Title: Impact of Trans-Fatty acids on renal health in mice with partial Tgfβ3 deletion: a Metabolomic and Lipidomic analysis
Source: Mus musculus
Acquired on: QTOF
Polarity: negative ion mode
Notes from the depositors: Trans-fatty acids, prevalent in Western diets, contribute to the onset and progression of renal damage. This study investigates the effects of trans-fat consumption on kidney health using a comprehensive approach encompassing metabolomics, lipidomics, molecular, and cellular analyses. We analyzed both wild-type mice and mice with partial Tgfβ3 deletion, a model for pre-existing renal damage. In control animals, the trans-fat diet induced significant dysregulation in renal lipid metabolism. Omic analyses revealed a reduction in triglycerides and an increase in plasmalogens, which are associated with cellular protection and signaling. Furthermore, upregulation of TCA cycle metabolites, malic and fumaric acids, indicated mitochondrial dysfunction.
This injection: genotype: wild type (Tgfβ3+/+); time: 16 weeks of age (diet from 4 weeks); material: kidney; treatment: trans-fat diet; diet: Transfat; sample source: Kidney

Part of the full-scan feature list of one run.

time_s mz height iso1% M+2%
1563 214.926 1.0e3 - -
1564 170.911 1.2e3 - -
1564 260.864 1.1e3 - -
1564 184.920 1.1e3 - -
1564 219.869 1.1e3 - -
1564 132.937 1.1e3 - -
1565 344.856 1.3e3 - -
1565 225.897 1.2e3 - -
1565 474.192 1.1e3 - -
1565 96.939 1.0e3 - -
1565 520.778 1.0e3 - -
1566 276.895 1.4e3 - -
1566 236.926 1.0e3 - -
1567 289.935 1.7e3 - -
1567 258.982 1.1e3 - -
1567 624.758 1.1e3 - -
1568 296.991 1.3e3 - -
1568 956.965 1.1e3 - -
1568 619.776 1.0e3 - -
1569 688.754 1.4e3 - -
1569 91.022 1.2e3 - -
1569 272.980 1.2e3 - -
1569 169.929 1.1e3 - -
1569 452.847 1.1e3 - -
1570 99.946 2.8e3 - -
1570 206.874 1.2e3 - -
1570 225.915 1.1e3 - -
1571 815.098 1.0e3 - -
1572 488.829 1.6e3 - -
1573 219.951 2.0e3 - -
1573 838.941 1.4e3 - -
1573 303.911 1.4e3 - -
1573 533.020 1.4e3 - -
1573 290.927 1.4e3 - -
1573 367.900 1.1e3 - -
1574 460.000 1.2e3 - -
1574 270.865 1.1e3 - -
1574 521.993 1.1e3 - -
1575 480.813 1.2e3 - -
1575 878.087 1.1e3 - -
1575 256.934 1.0e3 - -
1576 56.964 1.4e3 - -
1576 447.975 1.2e3 - -
1576 889.118 1.1e3 - -
1576 169.928 1.1e3 - -
1576 498.786 1.1e3 - -
1576 301.931 1.0e3 - -
1577 56.944 1.2e3 - -
1577 355.028 1.0e3 - -
1578 607.039 1.3e3 - -
1578 216.872 1.2e3 - -
1578 412.894 1.1e3 - -
1578 828.094 1.1e3 - -
1578 219.872 1.0e3 - -
1579 194.898 1.5e3 - -
1580 258.982 1.2e3 - -
1580 473.284 1.1e3 - -
1580 122.976 1.1e3 - -
1580 240.926 1.0e3 - -
1581 206.942 1.5e3 - -
1581 120.991 1.4e3 - -
1581 276.898 1.3e3 - -
1581 484.810 1.2e3 - -
1581 792.953 1.1e3 - -
1581 684.748 1.1e3 - -
1581 423.836 1.1e3 - -
1581 229.917 1.0e3 - -
1582 175.873 1.3e3 - -
1582 312.172 1.1e3 - -
1582 328.875 1.0e3 - -
1583 200.986 1.4e3 - -
1583 610.801 1.1e3 - -
1583 147.895 1.1e3 - -
1583 262.911 1.0e3 - -
1584 266.151 1.2e3 - -
1584 330.895 1.2e3 - -
1585 144.958 2.3e3 - -
1585 231.931 1.5e3 - -
1585 91.022 1.4e3 - -
1585 214.925 1.0e3 - -
1585 89.925 1.0e3 - -
1586 308.860 2.6e3 - -
1586 278.897 1.1e3 - -
1587 203.941 1.7e3 - -
1587 624.764 1.2e3 - -
1588 339.869 2.2e3 - -
1588 203.890 1.5e3 - -
1588 231.989 1.3e3 - -
1588 670.775 1.2e3 - -
1588 151.894 1.2e3 - -
1589 178.952 1.5e3 - -
1589 164.837 1.1e3 - -
1589 74.954 1.1e3 - -
1589 154.991 1.0e3 - -
1590 96.940 1.4e3 - -
1590 166.867 1.1e3 - -
1590 225.026 1.0e3 - -
1590 148.956 1.0e3 - -
1590 776.959 1.0e3 - -
1591 88.945 1.5e3 - -
1591 184.921 1.4e3 - -
1591 116.986 1.3e3 - -
1591 143.949 1.1e3 - -
1591 608.801 1.0e3 - -
1592 268.897 2.9e3 - -
1592 116.928 1.1e3 - -
1594 225.897 1.2e3 - -
1594 681.058 1.2e3 - -
1594 147.876 1.1e3 - -
1594 188.987 1.1e3 - -
1595 260.864 1.1e3 - -
1596 272.979 1.3e3 - -
1596 318.890 1.0e3 - -
1596 418.846 1.0e3 - -
1597 213.917 1.8e3 - -
1597 374.954 1.3e3 - -
1597 236.926 1.1e3 - -
1597 550.972 1.1e3 - -
1598 278.901 1.0e3 - -
1599 482.812 2.2e3 - -
1599 460.001 1.5e3 - -
1599 392.881 1.3e3 - -
1599 124.930 1.2e3 - -
1599 233.944 1.1e3 - -
1599 804.068 1.0e3 - -
1599 432.182 1.0e3 - -
1600 295.989 1.5e3 - -
1600 592.045 1.3e3 - -
1600 330.894 1.2e3 - -
1600 301.932 1.1e3 - -
1600 478.825 1.0e3 - -
1601 105.014 1.6e3 - -
1601 325.903 1.5e3 - -
1601 355.028 1.3e3 - -
1601 256.934 1.1e3 - -
1601 520.778 1.0e3 - -
1602 447.975 1.4e3 - -
1602 328.874 1.2e3 - -
1602 296.991 1.1e3 - -
1602 458.861 1.0e3 - -
1602 494.867 1.0e3 - -
1603 137.873 1.6e3 - -
1603 340.984 1.3e3 - -
1603 726.098 1.2e3 - -
1604 337.205 1.2e3 - -
1604 116.986 1.2e3 - -
1604 148.956 1.1e3 - -
1604 889.117 1.0e3 - -
1605 172.868 2.8e3 - -
1605 484.808 1.3e3 - -
1606 219.951 2.0e3 - -
1606 87.925 1.3e3 - -
1606 122.976 1.1e3 - -
1606 169.928 1.1e3 - -
1606 774.948 1.1e3 - -
1606 166.867 1.0e3 - -
1607 141.888 1.2e3 - -
1607 206.874 1.1e3 - -
1607 240.925 1.0e3 - -
1608 170.911 1.2e3 - -
1609 173.909 1.2e3 - -
1609 84.939 1.1e3 - -
1609 225.026 1.1e3 - -
1609 460.212 1.1e3 - -
1610 522.779 1.2e3 - -
1610 152.958 1.1e3 - -
1610 738.949 1.1e3 - -
1611 544.818 1.1e3 - -
1611 440.886 1.0e3 - -
1612 200.940 1.8e3 - -
1612 297.153 1.5e3 - -
1612 231.989 1.3e3 - -
1612 341.108 1.1e3 - -
1612 474.192 1.1e3 - -
1612 269.130 1.0e3 - -
1613 91.022 1.7e3 - -
1613 266.151 1.1e3 - -
1614 105.932 1.3e3 - -
1616 781.954 1.4e3 - -
1616 303.881 1.3e3 - -
1616 378.080 1.1e3 - -
1617 444.007 1.4e3 - -
1617 473.283 1.1e3 - -
1617 441.816 1.1e3 - -
1617 524.847 1.1e3 - -
1617 403.855 1.0e3 - -
1618 788.945 1.3e3 - -
1618 550.972 1.0e3 - -
1618 489.828 1.0e3 - -
1619 130.941 3.1e3 - -
1619 202.859 1.5e3 - -
1619 473.838 1.3e3 - -
1619 278.899 1.1e3 - -
1620 191.001 1.6e3 - -
1620 225.915 1.4e3 - -
1620 122.976 1.1e3 - -
1620 254.986 1.0e3 - -
1621 123.878 2.2e3 - -
1621 326.878 2.1e3 - -
1621 70.999 1.2e3 - -
1621 195.947 1.2e3 - -
1621 318.891 1.1e3 - -
1621 169.928 1.1e3 - -
1621 139.870 1.0e3 - -
1622 130.928 2.0e3 - -
1622 276.897 1.6e3 - -
1622 270.866 1.0e3 - -
1623 221.025 1.1e3 - -
1624 294.879 1.3e3 - -
1624 233.944 1.2e3 - -
1625 194.951 1.5e3 - -
1625 352.924 1.2e3 - -
1626 134.865 3.3e3 - -
1626 624.763 1.3e3 - -
1627 328.874 1.2e3 - -
1627 262.911 1.2e3 - -
1628 350.860 2.3e3 - -
1629 150.962 2.1e3 - -
1629 152.898 2.0e3 - -
1629 134.988 1.4e3 - -
1629 606.790 1.2e3 - -
1629 246.933 1.1e3 - -
1629 96.939 1.1e3 - -
1630 98.939 1.4e3 - -
1630 178.955 1.2e3 - -
1630 323.890 1.2e3 - -
1630 205.984 1.1e3 - -
1631 216.869 1.7e3 - -
1632 188.935 2.7e3 - -
1632 236.950 1.6e3 - -
1634 122.895 1.7e3 - -
1634 325.904 1.6e3 - -
1634 484.812 1.2e3 - -
1635 239.947 1.4e3 - -
1635 89.918 1.3e3 - -
1635 147.896 1.2e3 - -
1635 330.897 1.2e3 - -
1635 473.838 1.1e3 - -
1636 303.882 1.4e3 - -
1636 681.058 1.4e3 - -
1636 291.882 1.4e3 - -
1636 956.967 1.2e3 - -
1636 74.954 1.1e3 - -
1637 136.863 1.5e3 - -
1637 105.932 1.2e3 - -
1637 255.940 1.1e3 - -
1638 276.892 1.2e3 - -
1639 206.941 1.1e3 - -
1639 328.844 1.0e3 - -
1642 219.951 2.2e3 - -
1642 536.809 1.4e3 - -
1642 454.849 1.1e3 - -
1644 470.831 1.4e3 - -
1644 278.903 1.3e3 - -
1644 132.937 1.3e3 - -
1644 297.827 1.1e3 - -
1645 255.939 1.3e3 - -
1645 225.897 1.2e3 - -
1645 407.860 1.1e3 - -
1645 430.020 1.0e3 - -
1646 498.786 1.2e3 - -
1646 344.854 1.1e3 - -
1647 219.872 1.2e3 - -
1648 591.765 1.5e3 - -
1649 148.940 1.5e3 - -
1649 120.991 1.2e3 - -
1649 260.865 1.2e3 - -
1650 484.813 1.1e3 - -
1650 624.759 1.0e3 - -
1652 169.928 1.2e3 - -
1652 174.907 1.1e3 - -
1653 122.976 1.1e3 - -
1653 236.927 1.0e3 - -
1655 954.105 1.2e3 - -
1655 489.826 1.1e3 - -
1655 738.949 1.1e3 - -
1655 582.011 1.1e3 - -
1655 963.136 1.0e3 - -
1656 488.828 1.3e3 - -
1656 89.925 1.3e3 - -
1656 329.958 1.3e3 - -
1656 750.959 1.2e3 - -
1657 262.912 1.4e3 - -
1657 260.864 1.1e3 - -
1657 670.773 1.0e3 - -
1658 800.117 1.3e3 - -
1658 223.949 1.1e3 - -
1659 483.976 1.1e3 - -
1661 367.901 1.3e3 - -
1662 148.955 1.7e3 - -
1662 70.999 1.2e3 - -
1662 371.003 1.1e3 - -
1662 205.984 1.1e3 - -
1663 473.839 1.3e3 - -
1663 408.844 1.2e3 - -
1664 180.916 2.2e3 - -
1664 310.965 1.9e3 - -
1664 303.914 1.7e3 - -
1664 466.826 1.6e3 - -
1664 98.939 1.6e3 - -
1664 291.886 1.3e3 - -
1664 538.808 1.3e3 - -
1664 619.774 1.1e3 - -
1664 221.025 1.1e3 - -
1664 952.106 1.1e3 - -
1664 328.841 1.1e3 - -
1665 412.894 1.2e3 - -
1665 116.986 1.2e3 - -
1665 393.894 1.2e3 - -
1665 328.874 1.1e3 - -
1666 582.010 1.2e3 - -
1666 376.950 1.1e3 - -
1666 452.847 1.1e3 - -
1667 500.785 1.1e3 - -
1668 310.859 1.5e3 - -
1668 166.922 1.4e3 - -
1668 550.798 1.3e3 - -
1669 225.897 1.2e3 - -
1669 494.871 1.1e3 - -
1669 384.863 1.0e3 - -
1670 258.982 1.4e3 - -
1670 378.081 1.1e3 - -
1670 278.903 1.0e3 - -
1671 105.932 1.2e3 - -
1671 246.933 1.1e3 - -
1672 236.950 2.0e3 - -
1672 267.934 1.4e3 - -
1672 151.894 1.1e3 - -
1673 122.976 1.1e3 - -
1673 297.828 1.1e3 - -
1673 458.861 1.0e3 - -
1674 1036.993 1.3e3 - -
1674 147.876 1.2e3 - -
1674 175.874 1.0e3 - -
1675 308.906 1.5e3 - -
1675 195.947 1.1e3 - -
1675 307.969 1.0e3 - -
1676 70.999 1.2e3 - -
1676 454.850 1.1e3 - -
1676 494.865 1.1e3 - -
1677 606.039 2.7e3 56 -
1677 888.938 1.2e3 - -
1677 303.862 1.1e3 - -
1678 392.881 1.2e3 - -
1678 538.807 1.1e3 - -
1678 467.916 1.1e3 - -
1679 404.854 1.6e3 - -
1679 592.045 1.3e3 - -
1679 441.815 1.0e3 - -
1680 188.947 1.8e3 - -
1680 219.870 1.4e3 - -
1680 376.949 1.2e3 - -
1680 365.889 1.1e3 - -
1681 456.860 1.6e3 - -
1681 302.927 1.4e3 - -
1681 386.983 1.3e3 - -
1681 520.778 1.2e3 - -
1681 89.925 1.1e3 - -
1682 74.954 1.2e3 - -
1682 573.788 1.1e3 - -
1682 377.949 1.1e3 - -
1682 203.940 1.1e3 - -
1683 236.928 1.2e3 - -
1684 956.968 1.0e3 - -
1685 622.767 1.5e3 - -
1685 218.984 1.3e3 - -
1685 489.826 1.2e3 - -
1685 329.958 1.2e3 - -
1685 608.798 1.1e3 - -
1685 330.895 1.0e3 - -
1686 180.916 2.2e3 - -
1686 323.891 1.3e3 - -
1686 225.916 1.2e3 - -
1686 473.838 1.1e3 - -
1686 119.931 1.0e3 - -
1686 494.874 1.0e3 - -
1687 444.011 1.4e3 - -
1687 552.792 1.4e3 - -
1687 352.925 1.1e3 - -
1688 274.863 1.6e3 - -
1688 407.858 1.1e3 - -
1689 106.927 1.6e3 - -
1689 454.792 1.2e3 - -
1689 458.861 1.1e3 - -
1689 175.873 1.0e3 - -
1690 321.890 2.1e3 - -
1690 468.828 2.1e3 - -
1690 954.104 1.1e3 - -
1690 522.778 1.0e3 - -
1691 353.899 1.1e3 - -
1691 731.050 1.0e3 - -
1692 533.021 2.0e3 - -
1692 202.859 1.3e3 - -
1692 272.979 1.2e3 - -
1692 1036.153 1.0e3 - -
1692 478.823 1.0e3 - -
1693 393.895 1.2e3 - -
1693 297.827 1.1e3 - -
1694 604.793 1.2e3 - -
1694 260.864 1.1e3 - -
